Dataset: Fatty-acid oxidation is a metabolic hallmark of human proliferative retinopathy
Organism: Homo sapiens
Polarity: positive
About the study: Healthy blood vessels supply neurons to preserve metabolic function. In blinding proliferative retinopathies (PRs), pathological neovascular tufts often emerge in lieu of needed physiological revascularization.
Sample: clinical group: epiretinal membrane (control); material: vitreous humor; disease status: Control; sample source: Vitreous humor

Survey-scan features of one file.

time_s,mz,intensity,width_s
128,144.102,1.1e5,7
128,229.881,1.1e5,6
128,164.084,8.4e4,14
128,637.305,7.9e4,2
128,338.050,2.8e5,8
128,340.047,2.3e5,8
128,139.042,1.2e5,12
128,179.040,1.1e5,6
128,448.051,9.6e4,5
129,342.044,8.2e4,7
129,179.064,7.9e4,166
130,347.954,2.0e5,8
130,294.906,9.1e4,7
130,123.092,8.0e5,154
130,307.096,1.9e5,9
133,153.058,1.9e5,16
134,394.098,1.4e5,7
134,412.108,9.8e4,6
136,369.351,2.4e5,17
138,89.071,8.7e4,126
139,172.115,8.5e4,59
139,247.118,1.2e5,9
140,123.080,4.1e5,3
140,264.144,2.4e5,10
140,139.075,1.4e5,3
141,292.139,8.1e4,13
142,125.090,9.8e5,6
142,113.071,3.1e5,6
142,126.066,1.3e5,3
142,124.084,1.1e5,7
142,214.084,8.5e4,8
142,124.089,8.3e4,4
142,85.076,1.1e6,5
142,74.060,7.5e5,9
142,81.045,4.3e5,5
142,101.071,1.3e5,6
142,101.035,1.1e5,6
142,84.064,1.0e5,15
142,71.060,9.6e4,13
143,453.167,1.7e5,36
143,99.055,1.7e5,6
143,76.039,1.5e5,4
143,359.185,1.1e5,8
144,139.075,1.5e5,3
144,111.020,2.2e5,9
144,97.076,1.6e5,5
144,126.102,1.0e5,6
144,168.077,7.9e4,12
145,338.342,9.8e5,5
145,158.154,8.0e5,6
145,110.071,3.9e5,6
145,122.071,1.7e5,6
145,140.082,1.4e5,6
145,125.084,1.3e5,6
145,112.087,1.2e5,7
145,151.098,9.6e4,5
145,112.018,8.8e4,7
145,149.082,8.2e4,5
145,468.244,1.3e5,3
145,437.193,1.3e5,9
146,200.201,1.7e5,2
146,231.122,8.4e4,2
146,109.101,1.4e6,2
146,384.077,1.3e6,4
146,254.211,1.1e6,2
146,217.107,1.1e6,25
146,123.080,9.5e5,5
146,280.263,7.5e5,2
146,298.274,6.7e5,2
146,229.180,6.4e5,3
146,242.211,6.4e5,3
146,272.222,5.2e5,2
146,115.075,4.8e5,5
146,111.080,4.6e5,4
146,183.078,4.6e5,3
146,151.148,4.5e5,3
146,336.326,4.5e5,3
146,121.101,4.1e5,4
146,240.196,3.8e5,3
146,129.091,3.5e5,3
146,133.101,3.5e5,3
146,151.112,3.3e5,4
146,232.190,3.1e5,2
146,239.200,3.0e5,2
146,475.297,3.0e5,3
146,135.117,2.9e5,3
146,250.178,2.9e5,3
146,268.227,2.7e5,2
146,258.206,2.7e5,3
146,229.193,2.6e5,2
146,149.132,2.5e5,3
146,426.357,2.4e5,3
146,123.117,2.4e5,5
146,438.379,2.3e5,3
146,352.321,2.2e5,3
146,266.152,2.1e5,3
146,107.085,2.1e5,27
146,233.190,2.0e5,2
146,172.169,2.0e5,3
146,127.112,1.8e5,3
